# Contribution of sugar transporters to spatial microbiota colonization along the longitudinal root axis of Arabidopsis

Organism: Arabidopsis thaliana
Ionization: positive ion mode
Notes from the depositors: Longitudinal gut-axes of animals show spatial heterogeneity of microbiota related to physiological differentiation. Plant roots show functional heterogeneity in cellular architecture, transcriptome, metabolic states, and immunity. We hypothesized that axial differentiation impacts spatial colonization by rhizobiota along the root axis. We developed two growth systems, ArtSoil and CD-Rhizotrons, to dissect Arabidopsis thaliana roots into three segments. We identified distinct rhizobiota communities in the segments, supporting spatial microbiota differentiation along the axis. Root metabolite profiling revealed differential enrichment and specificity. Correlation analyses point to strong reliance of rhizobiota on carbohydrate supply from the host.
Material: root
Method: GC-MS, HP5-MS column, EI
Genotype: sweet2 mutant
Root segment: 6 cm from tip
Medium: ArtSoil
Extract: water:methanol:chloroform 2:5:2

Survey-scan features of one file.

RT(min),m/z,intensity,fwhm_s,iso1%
18.95,204.1,9.2e3,2,-
18.95,361.2,5.0e3,2,33
18.95,205.0,2.5e3,2,-
18.96,165.9,1.3e3,2,-
19.01,129.0,5.9e3,3,-
19.01,231.1,3.2e3,4,-
19.01,189.0,3.1e3,2,-
19.01,215.0,2.9e3,1,23
19.01,259.0,2.8e3,1,23
19.01,115.0,2.7e3,4,-
19.01,408.1,1.4e3,1,33
19.01,130.0,5.5e3,2,-
19.01,289.1,3.2e3,2,24
19.01,407.1,2.9e3,2,-
19.01,243.0,2.9e3,1,-
19.01,143.0,2.5e3,3,-
19.01,155.0,1.9e3,4,-
19.01,101.0,1.9e3,5,-
19.01,169.0,1.8e3,3,-
19.01,159.0,1.5e3,4,-
19.01,171.0,1.3e3,3,-
19.03,247.0,1.4e3,2,-
19.03,117.0,7.5e3,5,15
19.03,218.1,4.5e3,3,-
19.03,320.1,1.6e3,1,-
19.04,363.2,7.8e3,2,35
19.04,245.1,2.3e3,3,-
19.04,383.3,2.2e3,1,-
19.04,257.0,2.1e3,3,-
19.04,229.0,1.8e3,3,-
19.04,183.0,1.7e3,4,-
19.04,273.1,7.4e3,3,26
19.04,319.1,4.1e3,2,-
19.04,157.0,2.8e3,4,-
19.04,219.1,2.0e3,4,-
19.04,232.0,1.4e3,3,-
19.06,116.0,2.3e3,3,-
19.07,161.0,1.7e3,2,-
19.10,172.1,7.7e3,2,21
19.10,100.0,1.7e3,2,-
19.10,103.0,5.6e3,3,-
19.10,129.0,5.0e3,3,-
19.10,218.1,4.0e3,2,-
19.10,169.0,4.0e3,2,-
19.10,200.0,2.9e3,2,-
19.10,319.1,2.2e3,2,-
19.10,289.1,2.1e3,2,-
19.10,229.0,1.5e3,2,-
19.10,156.0,1.5e3,3,-
19.10,272.0,1.4e3,1,-
19.11,243.1,3.8e3,2,26
19.11,271.1,3.5e3,2,-
19.11,84.0,2.5e3,2,-
19.11,219.0,1.8e3,3,-
19.11,82.0,1.5e3,2,-
19.11,331.0,2.3e3,2,-
19.11,245.0,1.5e3,2,-
19.12,343.0,2.3e3,2,-
19.12,398.9,1.4e3,2,43
19.12,339.0,1.4e3,2,-
19.13,295.1,7.8e3,2,32
19.13,431.1,5.0e3,2,31
19.13,267.0,4.7e3,2,-
19.13,326.9,3.5e3,2,37
19.13,265.0,2.3e3,2,-
19.13,279.0,2.0e3,2,-
19.13,145.0,1.6e3,3,-
19.13,329.0,1.6e3,2,33
19.13,267.9,1.6e3,2,-
19.13,503.1,8.2e3,2,46
19.13,341.0,7.4e3,2,38
19.13,415.0,4.0e3,2,38
19.13,401.0,3.4e3,2,39
19.13,369.1,3.4e3,2,40
19.13,505.1,2.7e3,2,49
19.13,324.9,2.6e3,2,35
19.13,460.9,1.4e3,2,-
19.13,268.9,1.4e3,3,-
19.26,217.1,8.4e3,2,-
19.26,175.0,2.0e3,2,-
19.26,219.0,1.5e3,4,-
19.26,204.1,7.6e3,2,-
19.26,218.0,2.7e3,4,-
19.26,205.0,2.5e3,3,-
19.27,361.1,1.8e3,3,-
19.28,183.0,1.6e3,2,-
19.31,206.0,1.5e3,2,-
19.32,91.0,2.2e3,3,-
19.33,85.0,2.9e3,2,-
19.33,239.1,1.6e3,2,-
19.33,99.0,1.4e3,3,-
19.33,371.3,6.6e3,1,22
19.33,71.1,3.0e3,3,-
19.33,203.0,1.3e3,2,-
19.34,96.9,1.7e3,33,-
19.44,66.9,1.6e3,78,-
19.46,361.1,2.0e3,2,-
19.51,221.0,2.5e3,2,-
19.51,142.0,1.5e3,2,-
19.51,295.0,1.3e3,2,-
